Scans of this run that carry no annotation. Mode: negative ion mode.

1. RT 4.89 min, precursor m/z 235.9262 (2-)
103.9191 / 100
87.9242 / 54
146.9380 / 35
102.9477 / 28
145.9300 / 22
88.9320 / 21
164.9305 / 17
190.9276 / 11
101.9395 / 11
106.9424 / 11
105.9349 / 7
90.9475 / 7
104.9269 / 5
166.9091 / 3
79.2442 / 3
182.9411 / 3

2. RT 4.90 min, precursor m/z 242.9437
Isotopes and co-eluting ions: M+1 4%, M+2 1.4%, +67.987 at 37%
174.9555 / 100
146.9603 / 71
118.9651 / 4
129.9444 / 1

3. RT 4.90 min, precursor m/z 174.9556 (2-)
146.9604 / 100
118.9653 / 21
174.9557 / 11
54.6317 / 2
102.9705 / 1

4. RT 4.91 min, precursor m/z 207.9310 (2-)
103.9192 / 100
87.9243 / 87
179.9355 / 29
123.9455 / 14
104.9269 / 12
105.9349 / 11
118.9425 / 9
88.9317 / 8
106.9425 / 7
61.9871 / 6
145.9298 / 3
90.9474 / 3
74.9526 / 3

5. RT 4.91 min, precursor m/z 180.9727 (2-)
136.9828 / 100
112.9846 / 67
92.9927 / 36
83.0240 / 31
180.9730 / 25
92.9189 / 4
112.9215 / 4
136.9091 / 3
57.0950 / 3
152.9177 / 3
71.8829 / 1
65.3460 / 1
96.0250 / 1

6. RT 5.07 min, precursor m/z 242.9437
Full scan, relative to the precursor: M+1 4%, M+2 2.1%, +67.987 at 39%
174.9556 / 100
146.9604 / 69
118.9654 / 6

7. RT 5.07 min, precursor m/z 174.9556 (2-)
146.9603 / 100
118.9653 / 19
174.9555 / 11
54.6308 / 2

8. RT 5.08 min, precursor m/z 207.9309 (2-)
103.9192 / 100
87.9242 / 76
179.9359 / 26
123.9452 / 21
104.9267 / 11
105.9344 / 9
106.9422 / 8
118.9425 / 7
88.9321 / 5
69.8069 / 4
59.6533 / 3
101.9395 / 3
61.9873 / 3
108.5505 / 3
67.2745 / 2
75.7711 / 2
180.7503 / 2
63.0240 / 2
54.2574 / 2
56.7182 / 2

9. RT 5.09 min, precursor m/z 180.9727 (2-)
136.9827 / 100
112.9846 / 75
92.9928 / 31
83.0240 / 28
180.9731 / 28
92.9190 / 6
112.9215 / 5
136.9090 / 3
152.9166 / 3
57.0950 / 1
83.8772 / 1
172.0652 / 1
65.3460 / 1
57.0980 / 1
183.8480 / 1
55.9559 / 1

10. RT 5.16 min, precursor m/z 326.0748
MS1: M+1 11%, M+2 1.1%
263.0791 / 100
61.9872 / 87
137.0348 / 20
263.0492 / 6
218.9568 / 5
80.9107 / 3
275.2372 / 3

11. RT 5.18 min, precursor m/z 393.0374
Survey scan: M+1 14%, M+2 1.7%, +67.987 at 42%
347.0319 / 100
137.0349 / 22
263.0796 / 16
162.0301 / 11
263.9941 / 6
208.9877 / 5
125.0345 / 4
220.2352 / 3
172.9514 / 3
393.0381 / 3
175.0411 / 3
132.0317 / 3
104.0371 / 2
125.8631 / 2
130.1219 / 2
101.9059 / 2
55.9725 / 2

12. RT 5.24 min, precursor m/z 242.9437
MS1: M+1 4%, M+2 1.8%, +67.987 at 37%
174.9555 / 100
146.9604 / 69
118.9653 / 5
54.6303 / 1

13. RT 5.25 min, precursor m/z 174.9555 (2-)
146.9603 / 100
118.9653 / 19
174.9557 / 11

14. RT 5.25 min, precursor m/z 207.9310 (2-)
103.9192 / 100
87.9243 / 92
179.9357 / 26
123.9452 / 19
104.9271 / 15
105.9347 / 13
106.9426 / 12
88.9320 / 9
118.9427 / 5
162.9331 / 4
171.4021 / 4
61.9873 / 4
90.8124 / 4
220.6356 / 3
80.9582 / 3
78.1994 / 3
135.9821 / 3
173.7939 / 3
97.6973 / 3

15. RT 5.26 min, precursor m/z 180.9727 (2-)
136.9827 / 100
112.9846 / 76
92.9927 / 35
83.0240 / 30
180.9730 / 24
92.9190 / 6
112.9215 / 5
152.9168 / 3
57.0936 / 2
136.9091 / 2
65.3443 / 2
89.1960 / 2
50.8686 / 1
117.2369 / 1
79.1238 / 1

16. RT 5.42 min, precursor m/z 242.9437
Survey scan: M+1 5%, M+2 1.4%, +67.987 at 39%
174.9555 / 100
146.9604 / 74
118.9650 / 6
61.9871 / 1

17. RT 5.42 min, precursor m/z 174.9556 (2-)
146.9603 / 100
118.9653 / 19
174.9556 / 11

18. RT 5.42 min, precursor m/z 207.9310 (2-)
103.9191 / 100
87.9242 / 68
179.9358 / 25
123.9457 / 12
105.9349 / 11
104.9270 / 9
88.9321 / 8
145.9297 / 6
118.9428 / 5
106.9425 / 4
224.5220 / 4
101.9398 / 3
69.8038 / 3
56.3997 / 2
57.0850 / 2

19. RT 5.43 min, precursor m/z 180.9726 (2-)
136.9828 / 100
112.9846 / 69
92.9927 / 33
83.0240 / 26
180.9728 / 22
92.9189 / 5
136.9090 / 3
138.0379 / 3
57.0952 / 3
112.9220 / 2
65.3464 / 2
152.9164 / 2
57.0925 / 2
122.5588 / 2
137.0356 / 1
197.8013 / 1
103.7995 / 1
74.7828 / 1
91.7166 / 1

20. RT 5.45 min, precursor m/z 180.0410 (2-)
137.0347 / 100
180.0410 / 49
122.0239 / 15
178.0252 / 13
136.9830 / 9
112.9851 / 7
150.0190 / 7
107.0366 / 6
83.0240 / 5
92.9927 / 3
57.0786 / 3
92.9190 / 2
125.2276 / 2
50.8727 / 2
57.0816 / 2
76.5022 / 2
168.2854 / 1

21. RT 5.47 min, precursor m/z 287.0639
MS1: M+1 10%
61.9872 / 100
224.0674 / 6
68.0711 / 3
113.0105 / 2
51.0609 / 2

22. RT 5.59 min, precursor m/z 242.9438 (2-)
174.9555 / 100
146.9604 / 71
118.9653 / 5
61.9872 / 5
54.6327 / 1
131.7868 / 1

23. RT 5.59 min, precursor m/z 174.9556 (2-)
146.9603 / 100
118.9652 / 18
174.9556 / 11
102.9706 / 1

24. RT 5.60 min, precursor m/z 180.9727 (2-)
136.9827 / 100
112.9846 / 74
92.9928 / 35
83.0240 / 27
180.9730 / 24
138.0388 / 11
92.9190 / 4
137.0348 / 3
136.9092 / 2
112.9218 / 2
152.9167 / 2
179.0278 / 2
123.0270 / 2
51.7918 / 1

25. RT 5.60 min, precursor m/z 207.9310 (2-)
103.9192 / 100
87.9242 / 79
179.9356 / 21
104.9269 / 13
123.9453 / 12
105.9349 / 10
88.9321 / 8
118.9431 / 8
165.0666 / 5
106.9424 / 4
61.9873 / 4
145.9298 / 4
137.0350 / 4
152.0454 / 3
58.7189 / 3
144.7695 / 3
95.3021 / 3
79.6019 / 3
131.3349 / 3
95.0705 / 3
103.3798 / 3

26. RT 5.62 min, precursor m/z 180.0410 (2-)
137.0347 / 100
180.0411 / 42
122.0239 / 13
178.0255 / 12
150.0189 / 8
136.9827 / 6
107.0367 / 5
112.9848 / 5
83.0240 / 4
92.9934 / 3
57.0782 / 2
108.0208 / 1
70.7075 / 1
129.5202 / 1
103.6566 / 1
196.3584 / 1
78.0674 / 1
56.9208 / 1
57.0814 / 1

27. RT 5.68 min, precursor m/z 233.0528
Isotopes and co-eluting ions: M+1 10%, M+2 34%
197.0756 / 100
154.0694 / 10
122.0229 / 5
153.0521 / 4
148.1210 / 4

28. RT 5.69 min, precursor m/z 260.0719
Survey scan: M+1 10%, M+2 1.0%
61.9872 / 100
206.8913 / 3
179.0591 / 3
60.9379 / 3

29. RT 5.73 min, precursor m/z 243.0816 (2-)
197.0762 / 100
174.9556 / 18
146.9594 / 11
78.3363 / 10
114.5874 / 9
65.6991 / 9
165.3004 / 9

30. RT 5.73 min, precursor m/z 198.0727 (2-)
154.0553 / 100
155.0732 / 93
138.0385 / 93
123.0274 / 53
154.0681 / 44
137.0349 / 38
153.0521 / 35
151.0227 / 33
179.0288 / 32
122.0239 / 26
179.0630 / 15
180.0681 / 13
151.0777 / 11
150.0193 / 9
93.0291 / 7
153.0638 / 7
178.0255 / 6
122.0430 / 5
139.0447 / 5
108.0396 / 4
92.0258 / 4
103.0594 / 4

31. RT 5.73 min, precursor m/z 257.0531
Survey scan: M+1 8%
61.9872 / 100
162.7782 / 6
98.9289 / 5
230.6016 / 5
58.6567 / 4
69.7320 / 4
65.1071 / 4
178.7742 / 4
88.6161 / 4
65.8274 / 4
92.4786 / 4
66.5790 / 4

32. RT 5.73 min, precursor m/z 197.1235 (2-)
153.0521 / 100
137.0349 / 88
154.0696 / 60
122.0239 / 47
150.0187 / 28
178.0255 / 26
153.0638 / 23
179.0654 / 12
178.0589 / 10
92.0256 / 10
150.0748 / 7
138.0411 / 4
51.0184 / 4
58.0885 / 4
95.6800 / 4
207.5595 / 3
80.3862 / 3
86.1520 / 3
149.0697 / 3

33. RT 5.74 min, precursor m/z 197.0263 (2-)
153.0520 / 100
137.0348 / 83
154.0694 / 70
122.0238 / 43
150.0188 / 33
178.0253 / 31
153.0637 / 21
179.0650 / 10
178.0591 / 9
92.0256 / 9
150.0749 / 9
107.0362 / 6
123.0539 / 5
106.0290 / 4
138.0413 / 4
121.0399 / 3
149.0675 / 2
112.9754 / 2

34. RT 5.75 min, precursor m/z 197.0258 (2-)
153.0520 / 100
137.0348 / 85
154.0694 / 68
122.0238 / 47
150.0190 / 33
178.0254 / 28
153.0637 / 23
179.0645 / 10
178.0583 / 10
92.0257 / 9
150.0740 / 8
123.0536 / 5
106.0286 / 5
138.0413 / 4
107.0363 / 3

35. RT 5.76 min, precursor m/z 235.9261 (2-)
103.9192 / 100
87.9243 / 61
146.9378 / 42
102.9478 / 31
88.9319 / 22
145.9302 / 18
190.9273 / 13
90.9477 / 12
164.9305 / 11
106.9427 / 9
101.9393 / 9
198.0786 / 8
105.9352 / 5
125.4272 / 4
65.3572 / 4
123.9464 / 4
125.4032 / 4
87.1802 / 4
81.7487 / 4
70.1081 / 4
64.4143 / 4
71.5414 / 3

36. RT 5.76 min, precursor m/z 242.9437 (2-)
174.9555 / 100
146.9604 / 66
197.0756 / 11
118.9654 / 6
181.9061 / 1
126.2869 / 1
97.8378 / 1
102.2857 / 1
154.0696 / 1

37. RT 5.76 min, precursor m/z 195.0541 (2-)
153.0497 / 100
152.0562 / 54
138.0385 / 47
123.0272 / 31
179.0288 / 23
151.0222 / 21
137.0346 / 16
177.0494 / 15
151.0509 / 12
122.0238 / 12
152.0437 / 9
148.0591 / 6
150.0192 / 5
178.0257 / 4
93.0289 / 3
107.0323 / 3
147.0514 / 3
53.3146 / 2
108.0400 / 2
92.0262 / 2
192.2935 / 2

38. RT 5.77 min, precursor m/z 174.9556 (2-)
146.9604 / 100
118.9653 / 19
174.9558 / 11
54.6284 / 2
102.9705 / 1
130.9652 / 1

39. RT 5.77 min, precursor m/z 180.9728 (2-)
136.9828 / 100
112.9846 / 65
92.9927 / 39
180.9729 / 23
83.0240 / 12
92.9187 / 5
152.9165 / 3
136.9084 / 2
64.6257 / 2
173.7897 / 2
112.9211 / 2
72.0884 / 1

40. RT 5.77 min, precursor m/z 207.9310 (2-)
103.9192 / 100
87.9243 / 78
179.9358 / 24
123.9452 / 13
104.9271 / 12
105.9348 / 11
106.9428 / 8
88.9321 / 6
118.9432 / 6
90.9479 / 4
199.9299 / 3
54.6030 / 3
204.8738 / 3
80.9565 / 3
83.1619 / 3
61.9875 / 3
137.8555 / 3
180.3992 / 3
79.6134 / 3
57.8345 / 3
65.0405 / 2

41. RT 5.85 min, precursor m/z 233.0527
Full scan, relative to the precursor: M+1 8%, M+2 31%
197.0760 / 100
129.2421 / 17
76.6424 / 16
55.9428 / 16
105.2545 / 16
63.4139 / 14

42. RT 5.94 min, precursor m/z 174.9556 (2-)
146.9604 / 100
118.9653 / 22
174.9556 / 11
102.9704 / 1
130.9656 / 1

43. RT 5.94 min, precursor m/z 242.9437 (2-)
174.9555 / 100
146.9604 / 63
118.9650 / 4
54.6305 / 1
133.0779 / 1
153.6963 / 1

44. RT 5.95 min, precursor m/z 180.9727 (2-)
136.9828 / 100
112.9846 / 66
92.9927 / 33
180.9731 / 24
83.0240 / 23
92.9186 / 5
112.9214 / 3
136.9091 / 3
152.9159 / 2
100.5133 / 1
125.8466 / 1
90.4604 / 1
69.8254 / 1
71.8313 / 1

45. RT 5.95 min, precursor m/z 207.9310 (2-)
103.9192 / 100
87.9243 / 74
179.9355 / 22
104.9271 / 15
123.9456 / 15
105.9350 / 10
106.9427 / 8
118.9425 / 6
61.9873 / 5
88.9322 / 5
162.9340 / 4
80.9552 / 4
174.5630 / 3
90.9476 / 3
74.9526 / 3
105.2698 / 3
145.9325 / 3
63.4555 / 3
180.4634 / 3

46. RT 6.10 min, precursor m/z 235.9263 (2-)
103.9192 / 100
87.9242 / 68
146.9378 / 49
102.9477 / 43
145.9297 / 18
106.9425 / 16
88.9319 / 15
190.9274 / 12
101.9397 / 12
164.9302 / 11
104.9266 / 7
105.9345 / 6
123.9450 / 5
90.9475 / 5
153.9956 / 5
118.1221 / 4
52.8363 / 3
173.1001 / 3
56.6462 / 3

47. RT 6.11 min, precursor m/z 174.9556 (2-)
146.9604 / 100
118.9653 / 21
174.9556 / 11
54.6299 / 1

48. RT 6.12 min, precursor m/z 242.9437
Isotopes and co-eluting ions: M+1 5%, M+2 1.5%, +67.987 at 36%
174.9556 / 100
146.9604 / 69
118.9656 / 6

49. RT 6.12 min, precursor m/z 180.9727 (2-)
136.9828 / 100
112.9846 / 73
92.9927 / 35
180.9730 / 24
83.0240 / 24
112.9214 / 4
92.9189 / 4
136.9096 / 3
57.0912 / 2
152.9163 / 2
65.3450 / 2
57.0942 / 2
96.7637 / 1
193.5093 / 1
99.0917 / 1
51.7443 / 1
68.3295 / 1
90.5583 / 1
51.0304 / 1

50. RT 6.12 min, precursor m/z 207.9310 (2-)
103.9191 / 100
87.9242 / 78
179.9363 / 24
123.9456 / 16
104.9274 / 12
105.9348 / 12
106.9425 / 7
88.9323 / 6
118.9427 / 6
221.4404 / 4
104.2337 / 3
121.1942 / 3
168.2084 / 3
68.9923 / 3
62.2082 / 3
54.0751 / 3

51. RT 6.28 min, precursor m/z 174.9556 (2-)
146.9603 / 100
118.9652 / 19
174.9554 / 11

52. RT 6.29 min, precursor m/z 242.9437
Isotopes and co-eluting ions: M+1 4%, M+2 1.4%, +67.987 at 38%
174.9555 / 100
146.9604 / 74
118.9657 / 5

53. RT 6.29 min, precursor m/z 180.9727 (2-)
136.9828 / 100
112.9846 / 71
92.9927 / 34
180.9731 / 25
83.0240 / 25
92.9189 / 5
112.9215 / 3
136.9088 / 2
114.0382 / 1
83.5510 / 1
176.9557 / 1
58.0942 / 1
98.6729 / 1
128.2850 / 1

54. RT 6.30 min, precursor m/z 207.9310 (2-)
103.9192 / 100
87.9242 / 76
179.9357 / 26
123.9451 / 17
104.9271 / 12
106.9424 / 10
105.9349 / 9
88.9319 / 7
118.9425 / 5
201.7332 / 4
203.5242 / 4
133.7126 / 3
212.0212 / 3
176.2000 / 3
186.1213 / 3
59.5790 / 3
82.2841 / 3
61.5560 / 3
56.4672 / 3

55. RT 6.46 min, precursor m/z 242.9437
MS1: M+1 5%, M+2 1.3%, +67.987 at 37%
174.9555 / 100
146.9603 / 66
118.9652 / 5
220.8618 / 1
50.9449 / 1

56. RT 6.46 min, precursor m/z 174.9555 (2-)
146.9603 / 100
118.9653 / 21
174.9556 / 11
54.6306 / 2
102.9699 / 1

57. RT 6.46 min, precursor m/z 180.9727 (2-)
136.9827 / 100
112.9846 / 71
92.9927 / 35
180.9731 / 25
83.0240 / 24
92.9190 / 4
136.9084 / 2
57.0911 / 2
57.0939 / 2
65.3449 / 2
112.9214 / 2
65.3415 / 1
105.9410 / 1
103.9103 / 1
83.4543 / 1
94.1302 / 1

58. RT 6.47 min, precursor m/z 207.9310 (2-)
103.9192 / 100
87.9243 / 83
179.9354 / 23
123.9453 / 15
104.9268 / 12
105.9349 / 11
88.9324 / 5
118.9429 / 5
106.9424 / 5
119.1007 / 4
212.2873 / 4
128.1140 / 3
151.6952 / 3
114.8396 / 3
151.2049 / 3
163.9851 / 3
69.8064 / 3
125.0151 / 3
62.5478 / 3
175.2099 / 3
60.2653 / 3

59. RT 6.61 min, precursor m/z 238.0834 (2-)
238.0835 / 100
152.0459 / 69
137.0348 / 34
138.0189 / 17
122.0236 / 5
106.0286 / 2
184.0360 / 2
53.5242 / 2
85.0284 / 2
179.4845 / 2
77.3972 / 1
191.4371 / 1
51.4378 / 1
57.0803 / 1

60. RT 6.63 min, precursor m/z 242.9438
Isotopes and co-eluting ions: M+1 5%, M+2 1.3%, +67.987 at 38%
174.9555 / 100
146.9603 / 69
118.9650 / 5
122.0225 / 1
127.9242 / 1

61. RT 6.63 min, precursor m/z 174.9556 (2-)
146.9604 / 100
118.9653 / 19
174.9555 / 11
54.6308 / 2

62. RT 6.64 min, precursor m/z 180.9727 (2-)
136.9828 / 100
112.9846 / 73
92.9928 / 39
83.0240 / 24
180.9733 / 22
92.9188 / 5
112.9214 / 4
136.9088 / 3
152.9169 / 2
57.0910 / 2
57.0941 / 2
65.3446 / 2
76.8181 / 1

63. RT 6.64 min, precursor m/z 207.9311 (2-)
103.9192 / 100
87.9243 / 82
179.9358 / 22
123.9454 / 16
105.9350 / 13
104.9270 / 11
106.9426 / 10
118.9429 / 6
90.9479 / 5
61.9872 / 5
88.9323 / 4
69.8035 / 4
64.5419 / 3
158.9887 / 3
184.6934 / 3
50.4979 / 3
84.0250 / 3

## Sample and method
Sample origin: Homo sapiens
Instrument: Thermo Q Exactive HF hybrid Orbitrap
Study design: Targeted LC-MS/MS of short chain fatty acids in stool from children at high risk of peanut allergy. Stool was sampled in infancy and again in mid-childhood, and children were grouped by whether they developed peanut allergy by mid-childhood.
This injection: material: stool; method: reversed phase C18, negative mode, targeted PRM, derivatized SCFA; time: infancy; clinical group: no peanut allergy; treatment: control_infant
Dataset: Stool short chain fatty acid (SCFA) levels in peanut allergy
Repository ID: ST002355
